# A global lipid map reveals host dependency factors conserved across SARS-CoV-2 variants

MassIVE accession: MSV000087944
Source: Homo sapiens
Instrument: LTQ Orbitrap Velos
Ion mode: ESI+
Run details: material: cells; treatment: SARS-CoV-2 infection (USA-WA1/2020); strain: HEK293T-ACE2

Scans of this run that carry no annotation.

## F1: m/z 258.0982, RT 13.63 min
95.1179 Th / 61
111.0126 Th / 71
134.1150 Th / 94
142.0872 Th / 148
152.1469 Th / 139
160.1592 Th / 64
164.1334 Th / 62
174.0950 Th / 105
185.1696 Th / 63
197.0488 Th / 55
198.1502 Th / 999
200.0179 Th / 86
215.1946 Th / 173
215.9722 Th / 109
217.0328 Th / 185
230.1316 Th / 78
241.2444 Th / 573
243.1916 Th / 95

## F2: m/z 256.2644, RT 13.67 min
105.0153 Th / 39
116.1577 Th / 44
162.1245 Th / 651
182.0522 Th / 31
193.1656 Th / 73
193.9350 Th / 162
194.7766 Th / 72
195.9384 Th / 999
211.1719 Th / 204
213.2570 Th / 55
214.1678 Th / 358
215.0645 Th / 145
238.2325 Th / 897
239.2207 Th / 690

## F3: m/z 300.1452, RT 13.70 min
69.0706 Th / 50
82.8797 Th / 58
106.0879 Th / 46
128.9793 Th / 48
131.0576 Th / 37
186.0027 Th / 27
214.1667 Th / 24
225.2856 Th / 138
229.1637 Th / 68
230.2799 Th / 51
239.1774 Th / 21
241.2577 Th / 102
254.2249 Th / 29
255.2495 Th / 25
258.2374 Th / 117
265.1793 Th / 69
272.2892 Th / 59
283.0587 Th / 999

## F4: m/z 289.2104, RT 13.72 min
98.0491 Th / 129
99.0363 Th / 38
116.0057 Th / 227
137.1285 Th / 63
149.0090 Th / 68
151.1786 Th / 55
159.1412 Th / 59
161.1083 Th / 206
178.1242 Th / 71
191.2242 Th / 234
193.0373 Th / 135
225.0232 Th / 176
229.2440 Th / 134
233.2852 Th / 139
253.2458 Th / 132
261.2925 Th / 423
271.1457 Th / 999

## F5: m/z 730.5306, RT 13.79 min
184.0742 Th / 999
185.0779 Th / 245
186.0786 Th / 107

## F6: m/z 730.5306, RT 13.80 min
184.0020 Th / 999
185.0024 Th / 308
185.9820 Th / 180
444.2425 Th / 22

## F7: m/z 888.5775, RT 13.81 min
509.4059 Th / 52
597.4886 Th / 49
623.3941 Th / 51
633.4050 Th / 79
654.0110 Th / 64
705.5687 Th / 101
721.3015 Th / 44
743.6518 Th / 104
750.6747 Th / 52
752.5014 Th / 999
774.3965 Th / 57
803.3384 Th / 123
804.4419 Th / 104
828.8174 Th / 88
829.4844 Th / 218
830.4518 Th / 173
837.4525 Th / 47
857.6787 Th / 50

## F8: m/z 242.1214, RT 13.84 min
93.8854 Th / 7
106.1163 Th / 8
106.9504 Th / 9
176.0202 Th / 9
242.1216 Th / 999

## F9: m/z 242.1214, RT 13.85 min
118.1196 Th / 111
145.1201 Th / 270
165.0236 Th / 212
182.0654 Th / 72
197.2195 Th / 283
200.1189 Th / 783
206.2201 Th / 701
210.2018 Th / 240
212.0653 Th / 71
214.1823 Th / 188
222.7764 Th / 267
224.2273 Th / 999

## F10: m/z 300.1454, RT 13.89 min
129.0927 Th / 155
130.0942 Th / 82
142.0171 Th / 73
160.1215 Th / 114
187.0708 Th / 77
200.1189 Th / 158
211.1902 Th / 97
212.1588 Th / 73
226.2208 Th / 200
228.1331 Th / 80
240.0245 Th / 176
241.0628 Th / 145
243.2667 Th / 254
243.9420 Th / 76
263.9429 Th / 87
272.3003 Th / 147
281.1605 Th / 161
283.1847 Th / 999

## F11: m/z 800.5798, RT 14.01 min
184.0909 Th / 971
475.3783 Th / 198
572.3561 Th / 177
622.5317 Th / 777
644.5070 Th / 463
659.4198 Th / 381
677.6528 Th / 158
686.6222 Th / 190
705.4368 Th / 178
706.4816 Th / 896
707.7945 Th / 207
741.1638 Th / 227
741.9446 Th / 209
767.1027 Th / 336
770.0910 Th / 228
775.4126 Th / 253
782.5636 Th / 999
784.0007 Th / 171

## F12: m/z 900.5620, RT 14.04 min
286.9358 Th / 999
473.2278 Th / 132
623.2838 Th / 99
659.4912 Th / 103
704.4379 Th / 102
710.7258 Th / 108
715.7665 Th / 157
770.5218 Th / 130
772.8619 Th / 134
785.5371 Th / 298
786.3227 Th / 106
800.8937 Th / 102
807.1098 Th / 251
813.3901 Th / 269
840.5073 Th / 165
868.5018 Th / 189
883.6248 Th / 316
889.7920 Th / 457

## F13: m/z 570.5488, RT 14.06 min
123.0868 Th / 65
134.9417 Th / 106
137.1602 Th / 44
149.0834 Th / 56
151.1647 Th / 39
153.1622 Th / 35
158.1897 Th / 36
163.1088 Th / 37
198.2166 Th / 30
207.2262 Th / 33
225.1176 Th / 500
254.2168 Th / 190
272.2434 Th / 999
283.2692 Th / 35
328.3252 Th / 190
371.1576 Th / 199
496.5138 Th / 111
553.4025 Th / 109

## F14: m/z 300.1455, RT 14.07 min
75.9503 Th / 26
109.0976 Th / 36
123.1203 Th / 28
130.0063 Th / 21
141.0816 Th / 43
168.0489 Th / 53
188.2353 Th / 40
189.0276 Th / 25
212.1431 Th / 34
213.9240 Th / 32
225.1090 Th / 69
241.2553 Th / 70
253.2675 Th / 20
258.2262 Th / 166
259.0215 Th / 95
283.2035 Th / 999

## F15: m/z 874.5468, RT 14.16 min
283.1783 Th / 209
507.0263 Th / 254
570.5466 Th / 241
592.2311 Th / 173
631.2672 Th / 204
729.4302 Th / 239
746.5715 Th / 135
753.9609 Th / 202
755.5248 Th / 352
776.9900 Th / 141
787.5029 Th / 160
814.6904 Th / 312
826.5444 Th / 157
837.7800 Th / 999
842.4816 Th / 159
848.9003 Th / 227
856.7465 Th / 301
865.6171 Th / 767

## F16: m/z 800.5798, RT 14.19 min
183.9809 Th / 667
513.4360 Th / 74
560.3118 Th / 111
562.2375 Th / 40
570.6156 Th / 85
574.1172 Th / 124
622.4780 Th / 137
644.4808 Th / 97
659.6995 Th / 320
660.3723 Th / 54
685.3546 Th / 48
741.4449 Th / 93
749.5179 Th / 81
756.2773 Th / 74
757.4810 Th / 130
782.5248 Th / 999
784.1461 Th / 128
790.1339 Th / 102

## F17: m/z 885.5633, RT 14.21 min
338.9974 Th / 236
342.2364 Th / 172
497.3206 Th / 148
507.2416 Th / 215
623.6631 Th / 499
624.6870 Th / 315
625.6708 Th / 999
626.5165 Th / 148
643.3918 Th / 513
741.2836 Th / 144
758.0933 Th / 346
806.2195 Th / 148
816.5218 Th / 155
826.4682 Th / 242
827.6766 Th / 897
848.7106 Th / 162
853.8071 Th / 280
864.6183 Th / 180

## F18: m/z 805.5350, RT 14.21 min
95.0854 Th / 26
120.9664 Th / 213
138.0167 Th / 83
184.0728 Th / 20
207.9981 Th / 22
225.2215 Th / 39
235.9938 Th / 999
272.2978 Th / 45
570.5487 Th / 476
592.5287 Th / 104

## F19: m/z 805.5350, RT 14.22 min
235.9201 Th / 475
563.2446 Th / 27
570.5342 Th / 999
592.5501 Th / 62
690.4763 Th / 310
706.9080 Th / 21
707.6337 Th / 95

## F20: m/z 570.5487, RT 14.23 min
121.0821 Th / 56
122.9618 Th / 78
135.1041 Th / 95
137.0604 Th / 52
149.0481 Th / 97
151.1382 Th / 40
153.0109 Th / 38
158.1680 Th / 31
207.1636 Th / 45
225.1209 Th / 514
254.1905 Th / 198
271.3078 Th / 57
272.2329 Th / 999
328.2935 Th / 143
371.2019 Th / 99
496.5621 Th / 99
514.6559 Th / 25
553.4706 Th / 66

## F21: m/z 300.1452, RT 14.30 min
69.0962 Th / 60
123.1278 Th / 140
124.0839 Th / 34
128.0385 Th / 52
166.1619 Th / 82
195.1837 Th / 55
225.1971 Th / 63
232.1476 Th / 79
240.1879 Th / 120
241.0948 Th / 75
245.1834 Th / 51
254.2719 Th / 101
258.2579 Th / 39
264.2201 Th / 50
266.2160 Th / 33
272.2954 Th / 82
282.2237 Th / 752
283.2968 Th / 999

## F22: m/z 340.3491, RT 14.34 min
164.1926 Th / 31
171.1445 Th / 31
199.1613 Th / 35
213.2330 Th / 51
227.1867 Th / 35
241.2042 Th / 34
255.2413 Th / 42
256.2896 Th / 33
269.2888 Th / 49
270.3307 Th / 38
283.2602 Th / 34
284.3072 Th / 45
303.3139 Th / 59
304.3168 Th / 350
305.2865 Th / 486
321.3369 Th / 41
322.3558 Th / 713
323.3480 Th / 999

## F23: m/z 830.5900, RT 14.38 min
184.0164 Th / 242
208.0148 Th / 123
255.2274 Th / 69
420.2555 Th / 65
424.3773 Th / 80
539.2075 Th / 72
613.4417 Th / 73
623.5634 Th / 279
636.4598 Th / 93
645.4949 Th / 999
646.5370 Th / 114
647.4784 Th / 83
714.3736 Th / 67
743.4155 Th / 158
744.2974 Th / 65
771.4131 Th / 160
812.5951 Th / 92
822.5065 Th / 96

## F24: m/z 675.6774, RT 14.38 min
92.9968 Th / 46
101.1143 Th / 48
116.9693 Th / 45
184.0742 Th / 999
185.0780 Th / 239
186.0789 Th / 132
235.2736 Th / 46
287.0805 Th / 53
347.2664 Th / 47
350.1604 Th / 56
358.9165 Th / 55
419.7681 Th / 54
473.1292 Th / 51
562.8269 Th / 49
650.4468 Th / 47
651.0568 Th / 45
660.9608 Th / 58

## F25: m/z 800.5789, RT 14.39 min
183.9959 Th / 999
221.0079 Th / 31
392.2179 Th / 104
463.2149 Th / 23
479.3752 Th / 23
497.4578 Th / 36
498.2414 Th / 44
571.4222 Th / 27
579.5338 Th / 33
588.5975 Th / 25
617.4698 Th / 23
741.6375 Th / 42
756.4301 Th / 26
764.5120 Th / 32
782.6752 Th / 234

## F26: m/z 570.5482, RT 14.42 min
121.0942 Th / 44
123.0635 Th / 48
135.1128 Th / 100
137.0905 Th / 41
149.0746 Th / 39
151.1681 Th / 32
158.1530 Th / 33
163.1692 Th / 23
207.2106 Th / 51
225.1500 Th / 415
254.2751 Th / 205
272.2881 Th / 999
328.3467 Th / 167
371.3034 Th / 79
496.5498 Th / 113
514.5318 Th / 52
552.7708 Th / 30
553.5084 Th / 29

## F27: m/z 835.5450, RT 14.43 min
95.0860 Th / 21
120.9665 Th / 124
168.0273 Th / 256
225.2231 Th / 28
266.0045 Th / 999
570.5491 Th / 290
592.5317 Th / 57

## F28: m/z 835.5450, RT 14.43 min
265.9438 Th / 999
546.3405 Th / 26
570.6455 Th / 539
592.6851 Th / 54
690.5881 Th / 190
737.6380 Th / 137

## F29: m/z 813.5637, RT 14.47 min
369.2607 Th / 215
550.1938 Th / 231
570.6949 Th / 419
628.5747 Th / 210
629.2215 Th / 239
640.9136 Th / 237
677.9427 Th / 206
701.7274 Th / 507
715.6942 Th / 321
734.2883 Th / 287
743.4907 Th / 258
754.6163 Th / 407
755.4089 Th / 286
762.0950 Th / 209
784.2952 Th / 265
795.4857 Th / 370
797.3480 Th / 999
809.2733 Th / 600

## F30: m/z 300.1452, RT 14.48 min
86.0797 Th / 53
111.0626 Th / 94
118.1239 Th / 80
127.8962 Th / 139
176.0923 Th / 65
184.1262 Th / 64
200.1094 Th / 97
224.1491 Th / 96
225.0127 Th / 67
241.1432 Th / 148
254.2370 Th / 611
264.1861 Th / 173
268.2652 Th / 97
272.2366 Th / 81
281.2479 Th / 83
282.2342 Th / 416
283.2075 Th / 999
284.0063 Th / 41

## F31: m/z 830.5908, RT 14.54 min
207.9538 Th / 180
283.1431 Th / 190
528.3318 Th / 153
548.2278 Th / 291
570.7366 Th / 175
571.7030 Th / 148
623.6220 Th / 158
645.4450 Th / 999
646.4882 Th / 174
647.3720 Th / 110
689.3984 Th / 152
743.3851 Th / 563
744.5118 Th / 95
758.6754 Th / 106
770.4490 Th / 93
811.7794 Th / 92
812.5978 Th / 155
816.3104 Th / 142

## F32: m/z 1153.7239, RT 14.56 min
685.9793 Th / 107
800.7455 Th / 270
862.7377 Th / 337
911.6425 Th / 837
967.7781 Th / 93
1017.3536 Th / 187
1052.6774 Th / 999
1059.5421 Th / 171
1080.5178 Th / 257
1087.8995 Th / 468
1094.5514 Th / 464
1132.2566 Th / 507
1135.2098 Th / 469
1136.1306 Th / 578
1145.4270 Th / 952

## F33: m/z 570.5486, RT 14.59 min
121.1128 Th / 36
123.0405 Th / 45
135.0339 Th / 91
137.1088 Th / 32
149.0301 Th / 68
151.0633 Th / 34
153.0150 Th / 30
158.1036 Th / 45
163.0681 Th / 35
172.1331 Th / 41
207.1260 Th / 56
225.1135 Th / 498
254.2343 Th / 207
271.3288 Th / 55
272.2154 Th / 999
328.2710 Th / 146
496.5320 Th / 140
570.5429 Th / 166

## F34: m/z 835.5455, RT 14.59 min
120.9664 Th / 82
168.0272 Th / 239
225.2215 Th / 20
266.0043 Th / 999
272.2977 Th / 33
570.5487 Th / 282
592.5300 Th / 52

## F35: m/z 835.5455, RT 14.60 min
265.9098 Th / 999
546.1562 Th / 37
570.4785 Th / 571
592.4411 Th / 74
593.2720 Th / 24
690.4095 Th / 248
737.5223 Th / 157

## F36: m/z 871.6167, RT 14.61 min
255.9288 Th / 126
298.9905 Th / 130
302.0321 Th / 578
325.2102 Th / 130
494.4677 Th / 227
570.6114 Th / 999
571.6375 Th / 942
581.9468 Th / 235
597.5022 Th / 279
611.5521 Th / 581
626.5620 Th / 207
633.2917 Th / 231
726.4006 Th / 326
784.5969 Th / 144
812.5364 Th / 107
813.7644 Th / 294
839.4130 Th / 213
853.1175 Th / 216

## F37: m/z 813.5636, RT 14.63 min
184.1064 Th / 180
247.1507 Th / 97
570.6031 Th / 820
628.7173 Th / 180
635.8497 Th / 97
668.6707 Th / 102
672.4649 Th / 251
701.6266 Th / 999
702.2562 Th / 91
715.6768 Th / 388
728.7099 Th / 124
754.4706 Th / 195
755.5167 Th / 261
776.7402 Th / 119
794.5996 Th / 158
795.4340 Th / 330
799.4896 Th / 487
802.2292 Th / 191

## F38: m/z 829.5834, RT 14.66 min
265.9927 Th / 999
282.9501 Th / 581
410.7057 Th / 225
565.6920 Th / 217
569.5512 Th / 486
570.6462 Th / 675
609.4018 Th / 316
644.5571 Th / 254
645.4291 Th / 706
706.6319 Th / 289
729.7292 Th / 334
735.6115 Th / 301
743.3685 Th / 792
757.3542 Th / 268
786.8076 Th / 383
811.7735 Th / 404
812.5801 Th / 445
819.9728 Th / 401

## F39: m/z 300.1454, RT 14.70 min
102.1278 Th / 31
109.1250 Th / 71
123.1144 Th / 106
157.0870 Th / 89
158.1708 Th / 49
167.0891 Th / 53
171.2086 Th / 59
184.0347 Th / 35
185.7841 Th / 30
216.1867 Th / 90
223.1603 Th / 79
224.1227 Th / 101
225.1130 Th / 58
239.3028 Th / 81
255.2083 Th / 63
257.2108 Th / 111
282.2611 Th / 577
283.2185 Th / 999

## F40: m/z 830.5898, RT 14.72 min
208.0159 Th / 174
447.3403 Th / 220
505.2180 Th / 235
548.3537 Th / 188
571.6599 Th / 173
645.6100 Th / 172
646.5322 Th / 999
647.4994 Th / 254
695.5876 Th / 206
696.5372 Th / 169
709.4847 Th / 214
733.4188 Th / 173
744.5395 Th / 178
759.0040 Th / 386
772.2293 Th / 202
773.5986 Th / 532
792.1373 Th / 177
805.0497 Th / 161

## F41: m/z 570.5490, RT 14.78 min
123.0928 Th / 48
135.0976 Th / 94
137.1106 Th / 41
149.0919 Th / 61
151.0960 Th / 31
153.1500 Th / 28
207.1076 Th / 32
225.2048 Th / 458
237.1872 Th / 30
254.2739 Th / 215
271.7284 Th / 87
272.3303 Th / 999
292.2452 Th / 35
328.3806 Th / 187
371.1429 Th / 348
551.9440 Th / 26
552.7815 Th / 77
553.4975 Th / 144

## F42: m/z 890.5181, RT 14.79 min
120.9665 Th / 96
168.0275 Th / 284
265.9826 Th / 25
266.0049 Th / 999
341.3058 Th / 85
625.5239 Th / 91
647.5051 Th / 112

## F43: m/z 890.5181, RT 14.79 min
264.8412 Th / 21
265.9250 Th / 999
267.0027 Th / 20
341.2788 Th / 83
588.4453 Th / 86
606.2605 Th / 22
625.4979 Th / 738
647.5077 Th / 765
745.4432 Th / 536
792.5121 Th / 167
831.4877 Th / 21

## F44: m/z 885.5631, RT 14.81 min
455.2224 Th / 57
483.4848 Th / 50
503.0822 Th / 205
522.2875 Th / 52
543.2623 Th / 55
625.5775 Th / 296
699.8739 Th / 88
700.5373 Th / 999
791.5815 Th / 50
800.4954 Th / 50
826.7600 Th / 47
843.0546 Th / 82
853.6910 Th / 45
866.8431 Th / 50
867.5839 Th / 111
868.6076 Th / 74
873.9017 Th / 72
882.8133 Th / 77

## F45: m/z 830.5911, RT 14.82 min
207.9373 Th / 291
311.2947 Th / 125
505.4500 Th / 78
549.4501 Th / 97
552.2618 Th / 80
571.5573 Th / 82
623.4955 Th / 174
645.5399 Th / 999
646.5317 Th / 208
743.5370 Th / 318
744.5862 Th / 72
748.4290 Th / 110
757.4307 Th / 106
770.5831 Th / 120
771.5272 Th / 322
783.9473 Th / 161
812.6458 Th / 433
813.8321 Th / 79

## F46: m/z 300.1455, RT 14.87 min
71.1047 Th / 59
101.0581 Th / 59
127.0122 Th / 174
129.0833 Th / 64
164.1142 Th / 63
172.2098 Th / 88
182.0295 Th / 69
191.1628 Th / 185
199.1630 Th / 77
223.2715 Th / 107
239.2453 Th / 83
240.1522 Th / 96
255.2788 Th / 189
258.1375 Th / 80
265.2869 Th / 186
268.2531 Th / 84
282.0344 Th / 975
283.1549 Th / 999

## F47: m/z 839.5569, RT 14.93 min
184.0550 Th / 446
479.4379 Th / 248
495.4810 Th / 193
511.3175 Th / 301
562.3309 Th / 371
600.1949 Th / 259
626.5269 Th / 861
638.5576 Th / 202
654.5154 Th / 462
723.4726 Th / 424
725.5900 Th / 292
745.6168 Th / 242
779.6060 Th / 999
780.5085 Th / 595
781.5941 Th / 277
803.4521 Th / 426
807.0342 Th / 408
821.5483 Th / 422

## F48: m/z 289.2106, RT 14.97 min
149.1274 Th / 222
156.0898 Th / 103
175.1401 Th / 125
185.1877 Th / 192
187.0301 Th / 226
194.9555 Th / 165
213.1398 Th / 231
227.2614 Th / 194
229.1776 Th / 673
231.1432 Th / 490
233.2388 Th / 395
241.1618 Th / 232
244.0168 Th / 101
247.2468 Th / 412
253.1858 Th / 208
262.0081 Th / 126
271.2281 Th / 999
272.1691 Th / 789

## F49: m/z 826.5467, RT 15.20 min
183.9827 Th / 260
227.1355 Th / 256
228.1478 Th / 392
255.2452 Th / 501
256.1979 Th / 170
509.1014 Th / 138
528.1057 Th / 141
549.4515 Th / 165
641.5777 Th / 313
643.5759 Th / 162
706.7702 Th / 187
739.4547 Th / 329
767.4776 Th / 212
782.7397 Th / 118
793.0988 Th / 220
796.9058 Th / 116
804.1956 Th / 157
808.6810 Th / 999

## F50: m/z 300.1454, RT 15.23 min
121.9620 Th / 39
125.0797 Th / 31
168.0660 Th / 76
170.1743 Th / 31
198.0983 Th / 43
199.8686 Th / 105
240.2448 Th / 51
241.0522 Th / 30
243.1347 Th / 38
253.3022 Th / 28
254.2114 Th / 111
257.2808 Th / 44
259.0048 Th / 40
265.2464 Th / 54
271.0869 Th / 40
282.1965 Th / 999
283.2677 Th / 824

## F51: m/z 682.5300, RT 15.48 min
184.0741 Th / 999
185.0777 Th / 272
186.0785 Th / 130

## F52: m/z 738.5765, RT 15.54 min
184.0672 Th / 999
185.0908 Th / 244
186.1648 Th / 252
221.1153 Th / 61
380.2607 Th / 51
424.3995 Th / 240
425.3671 Th / 59
480.3604 Th / 134
481.4809 Th / 62
497.4462 Th / 66
553.5666 Th / 88
573.4064 Th / 64
640.4100 Th / 93
659.5369 Th / 116
695.5779 Th / 51
704.5656 Th / 98
707.2848 Th / 207
721.5272 Th / 94

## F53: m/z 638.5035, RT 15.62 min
184.0740 Th / 999
185.0777 Th / 304
186.0785 Th / 154

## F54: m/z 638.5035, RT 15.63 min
184.0273 Th / 999
185.0303 Th / 307
186.0071 Th / 105

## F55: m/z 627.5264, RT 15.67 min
203.1504 Th / 45
204.1931 Th / 29
266.2255 Th / 21
269.2527 Th / 59
270.2959 Th / 63
271.2173 Th / 23
339.3238 Th / 661
340.3133 Th / 999
341.3064 Th / 616
344.3723 Th / 23
395.3928 Th / 22

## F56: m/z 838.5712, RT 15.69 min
184.0847 Th / 141
199.0913 Th / 103
258.0188 Th / 999
281.2728 Th / 254
447.3132 Th / 91
526.2562 Th / 121
544.4434 Th / 111
549.5057 Th / 74
556.3834 Th / 74
581.5801 Th / 897
603.6257 Th / 695
723.4055 Th / 168
737.5998 Th / 240
751.4939 Th / 70
752.8848 Th / 238
791.2764 Th / 269
794.6140 Th / 100
820.7362 Th / 537

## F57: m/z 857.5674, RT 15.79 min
264.9173 Th / 63
282.9622 Th / 999
424.4821 Th / 21
503.2770 Th / 22
519.3483 Th / 34
575.4547 Th / 655
577.2723 Th / 23
593.2664 Th / 42
595.2244 Th / 35
597.5072 Th / 984
601.3879 Th / 57
615.6390 Th / 56
672.6450 Th / 22
695.4630 Th / 57
717.6680 Th / 27
799.6961 Th / 51
839.5098 Th / 156

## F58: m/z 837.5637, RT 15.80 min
184.0501 Th / 67
227.0579 Th / 65
398.3119 Th / 135
444.3994 Th / 72
623.7025 Th / 466
626.7129 Th / 127
642.5588 Th / 105
651.8474 Th / 212
652.6896 Th / 999
685.7795 Th / 107
748.7103 Th / 81
765.6592 Th / 221
781.9442 Th / 132
805.5372 Th / 132
812.8586 Th / 299
817.2006 Th / 188
819.8193 Th / 270
826.4851 Th / 112

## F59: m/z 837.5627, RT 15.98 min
183.9702 Th / 29
266.9857 Th / 40
344.3446 Th / 21
524.4589 Th / 41
525.4447 Th / 29
532.2630 Th / 27
533.7516 Th / 34
536.4394 Th / 35
569.5235 Th / 24
581.3925 Th / 63
650.7882 Th / 20
651.8022 Th / 166
652.7156 Th / 999
695.9167 Th / 35
779.6087 Th / 26
819.7224 Th / 53
825.7075 Th / 20

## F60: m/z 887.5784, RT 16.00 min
270.2356 Th / 139
503.3197 Th / 191
570.5472 Th / 250
602.3945 Th / 160
603.4814 Th / 176
626.5627 Th / 240
627.5944 Th / 999
702.7067 Th / 581
746.5248 Th / 141
751.6439 Th / 290
771.6461 Th / 134
772.6027 Th / 138
795.3538 Th / 255
856.0142 Th / 155
869.1226 Th / 395
869.7380 Th / 158
870.6834 Th / 149
876.8174 Th / 120

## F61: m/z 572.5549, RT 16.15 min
123.0809 Th / 70
135.0697 Th / 129
136.0600 Th / 55
137.0749 Th / 77
149.1141 Th / 90
151.1761 Th / 62
225.1830 Th / 521
226.2833 Th / 414
227.2602 Th / 108
254.3041 Th / 234
255.2937 Th / 253
272.3099 Th / 887
273.3274 Th / 999
274.2634 Th / 300
328.3767 Th / 84
329.3473 Th / 175
497.6054 Th / 203
572.5568 Th / 352

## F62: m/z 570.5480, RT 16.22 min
123.1430 Th / 58
125.1018 Th / 37
135.0494 Th / 98
136.1515 Th / 35
137.1034 Th / 45
149.1511 Th / 65
151.0972 Th / 62
207.2122 Th / 50
225.1878 Th / 480
226.2172 Th / 186
254.2788 Th / 203
255.2912 Th / 109
272.3126 Th / 999
273.3318 Th / 436
328.3291 Th / 113
329.3775 Th / 72
496.5736 Th / 75
497.5661 Th / 109

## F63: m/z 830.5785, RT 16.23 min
184.0286 Th / 220
185.0314 Th / 58
345.3475 Th / 65
448.0881 Th / 25
524.6807 Th / 89
570.6755 Th / 999
571.8590 Th / 26
588.5220 Th / 53
607.3923 Th / 56
609.1295 Th / 25
625.4666 Th / 130
707.9474 Th / 24
729.7067 Th / 58
771.5327 Th / 105
788.3845 Th / 102
811.7726 Th / 183
812.7647 Th / 192
813.7424 Th / 27

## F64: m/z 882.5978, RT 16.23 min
258.0684 Th / 495
283.2733 Th / 25
488.1478 Th / 58
502.6547 Th / 21
521.3792 Th / 56
570.5951 Th / 49
571.6619 Th / 28
589.5320 Th / 34
625.5942 Th / 999
626.7002 Th / 76
725.7728 Th / 45
766.5309 Th / 31
767.5367 Th / 25
779.3730 Th / 26
781.5486 Th / 252
842.3793 Th / 120

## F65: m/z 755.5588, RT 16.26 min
95.0861 Th / 37
121.1015 Th / 30
135.1175 Th / 39
184.0741 Th / 801
185.0777 Th / 115
225.2217 Th / 75
272.2980 Th / 84
299.2590 Th / 74
312.2576 Th / 20
346.3358 Th / 44
359.3325 Th / 46
514.9612 Th / 20
570.5491 Th / 999

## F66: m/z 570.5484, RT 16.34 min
121.1073 Th / 47
123.0645 Th / 51
125.1365 Th / 29
135.0425 Th / 92
137.1281 Th / 42
149.1350 Th / 52
151.1427 Th / 30
152.9974 Th / 33
158.1927 Th / 32
172.1329 Th / 32
207.2131 Th / 49
225.1355 Th / 502
254.2606 Th / 206
271.2919 Th / 52
272.2693 Th / 999
328.1977 Th / 142
496.5815 Th / 164
570.5473 Th / 227

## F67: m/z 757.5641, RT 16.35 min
570.5541 Th / 162
571.5912 Th / 226
572.5682 Th / 999

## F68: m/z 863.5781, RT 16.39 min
294.1495 Th / 304
558.1742 Th / 243
559.3798 Th / 207
572.4446 Th / 108
575.6825 Th / 137
581.4347 Th / 111
584.4677 Th / 220
621.4170 Th / 76
627.9612 Th / 56
664.7028 Th / 96
677.6198 Th / 126
678.7624 Th / 999
720.4402 Th / 146
748.5441 Th / 74
762.6097 Th / 135
803.5618 Th / 111
831.7006 Th / 115
845.4056 Th / 180

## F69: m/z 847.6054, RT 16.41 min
221.9280 Th / 541
263.9010 Th / 241
507.2907 Th / 247
564.2809 Th / 348
595.6027 Th / 263
604.6671 Th / 775
648.6378 Th / 394
735.4257 Th / 999
745.8771 Th / 224
746.8127 Th / 273
749.4799 Th / 751
760.5815 Th / 241
787.2729 Th / 229
789.0018 Th / 250
791.0121 Th / 259
794.7612 Th / 355
804.4390 Th / 381
829.4178 Th / 246

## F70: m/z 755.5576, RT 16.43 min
95.0858 Th / 45
109.1004 Th / 30
121.1012 Th / 30
146.0418 Th / 26
184.0740 Th / 943
185.0782 Th / 198
186.0787 Th / 109
225.2228 Th / 45
272.2962 Th / 47
287.2949 Th / 26
299.2604 Th / 28
323.1179 Th / 29
347.3400 Th / 45
360.3346 Th / 48
463.5403 Th / 29
503.9751 Th / 34
570.5535 Th / 116
571.5526 Th / 999

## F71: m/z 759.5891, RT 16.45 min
282.1732 Th / 62
332.1735 Th / 77
376.2831 Th / 66
438.1301 Th / 170
570.5836 Th / 228
571.6679 Th / 169
572.6488 Th / 860
573.6212 Th / 561
574.6567 Th / 999
618.6290 Th / 535
638.0659 Th / 137
669.1198 Th / 54
690.1978 Th / 291
700.4507 Th / 93
701.3958 Th / 188
716.3870 Th / 64
724.5802 Th / 83
741.6001 Th / 78

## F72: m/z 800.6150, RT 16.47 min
184.0378 Th / 592
230.9715 Th / 253
478.3458 Th / 71
496.3102 Th / 520
570.5010 Th / 788
571.5321 Th / 803
615.5314 Th / 150
617.3876 Th / 187
627.4869 Th / 303
646.4268 Th / 109
656.6523 Th / 71
712.4943 Th / 129
713.5054 Th / 145
740.6333 Th / 161
741.5308 Th / 999
752.4472 Th / 149
783.5580 Th / 128
797.3738 Th / 82

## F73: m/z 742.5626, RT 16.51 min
184.0367 Th / 999
239.0747 Th / 54
256.1637 Th / 118
299.3226 Th / 53
325.1225 Th / 25
404.1066 Th / 31
432.1586 Th / 26
518.3474 Th / 128
570.4348 Th / 709
601.5118 Th / 74
617.8323 Th / 53
666.6810 Th / 41
681.8057 Th / 55
683.6156 Th / 83
700.5685 Th / 72
707.5649 Th / 137
724.4713 Th / 121
725.5181 Th / 68

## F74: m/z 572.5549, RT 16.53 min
121.1135 Th / 51
123.1048 Th / 73
135.0717 Th / 150
136.0757 Th / 59
137.0495 Th / 59
148.9897 Th / 67
225.1027 Th / 450
226.1650 Th / 444
227.2347 Th / 73
254.2376 Th / 187
272.2353 Th / 809
273.2395 Th / 999
274.2579 Th / 214
328.2668 Th / 92
329.3186 Th / 147
330.3801 Th / 50
497.5339 Th / 135
498.5060 Th / 75
